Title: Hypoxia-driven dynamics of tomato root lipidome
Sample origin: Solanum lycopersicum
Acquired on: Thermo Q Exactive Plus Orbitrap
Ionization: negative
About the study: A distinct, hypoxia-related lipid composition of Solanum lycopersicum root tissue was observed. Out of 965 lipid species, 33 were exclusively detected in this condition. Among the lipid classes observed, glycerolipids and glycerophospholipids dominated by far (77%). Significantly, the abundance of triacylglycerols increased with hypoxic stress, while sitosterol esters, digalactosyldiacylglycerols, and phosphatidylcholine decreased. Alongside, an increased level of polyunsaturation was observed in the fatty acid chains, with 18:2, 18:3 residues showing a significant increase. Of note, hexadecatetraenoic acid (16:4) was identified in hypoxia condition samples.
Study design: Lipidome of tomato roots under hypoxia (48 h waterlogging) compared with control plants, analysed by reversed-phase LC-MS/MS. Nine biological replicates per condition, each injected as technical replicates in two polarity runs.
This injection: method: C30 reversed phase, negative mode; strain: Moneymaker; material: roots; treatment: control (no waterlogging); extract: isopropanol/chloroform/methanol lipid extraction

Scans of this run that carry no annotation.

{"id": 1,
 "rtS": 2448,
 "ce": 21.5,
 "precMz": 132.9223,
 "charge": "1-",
 "data": [[115.9194,100],[132.9222,18],[100.9322,10],[116.9196,4]]}

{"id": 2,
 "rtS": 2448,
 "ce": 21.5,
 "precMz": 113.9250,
 "data": [[113.9250,100],[97.9299,12],[68.9943,9],[69.9977,9],[72.9994,1]]}

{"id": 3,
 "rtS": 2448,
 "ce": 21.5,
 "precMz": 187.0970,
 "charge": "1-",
 "data": [[187.0969,100],[125.0958,43],[159.8930,11],[158.8920,8],[143.8978,6],[142.8970,6],[113.9248,3],[126.0994,2],[169.0861,2],[162.0875,2]]}

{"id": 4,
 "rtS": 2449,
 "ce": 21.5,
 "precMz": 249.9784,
 "data": [[70.7239,100],[70.7198,64],[103.9187,36],[116.6851,26],[51.0086,25]]}

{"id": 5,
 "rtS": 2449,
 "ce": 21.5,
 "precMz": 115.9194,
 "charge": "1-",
 "data": [[115.9194,100],[99.9244,12],[70.3288,3]]}

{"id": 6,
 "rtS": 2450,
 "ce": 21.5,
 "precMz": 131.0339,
 "data": [[113.9249,100],[99.9245,27],[87.0438,18],[71.0469,13],[131.0337,9],[98.9379,5],[85.0647,4],[59.9521,3],[52.0340,2]]}

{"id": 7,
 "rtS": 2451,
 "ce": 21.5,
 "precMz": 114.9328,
 "data": [[114.9328,100],[99.9244,91],[97.9298,10],[69.8820,8],[68.9942,4],[69.8861,2]]}

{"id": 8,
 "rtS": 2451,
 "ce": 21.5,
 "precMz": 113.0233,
 "data": [[68.9943,100]]}

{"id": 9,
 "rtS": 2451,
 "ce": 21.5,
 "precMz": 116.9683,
 "data": [[99.9244,100],[100.9246,16]]}

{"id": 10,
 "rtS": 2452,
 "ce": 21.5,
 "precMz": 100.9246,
 "data": [[100.9322,100],[99.9244,31],[100.9247,26],[100.9662,1]]}

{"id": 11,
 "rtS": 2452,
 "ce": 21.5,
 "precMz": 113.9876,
 "data": [[97.9299,100],[68.9943,85],[69.9976,75],[113.9876,14],[69.9941,10]]}

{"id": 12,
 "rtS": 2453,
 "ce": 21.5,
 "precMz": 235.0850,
 "data": [[199.8510,100],[145.0157,62],[134.8932,44],[103.9189,29],[90.9325,24]]}
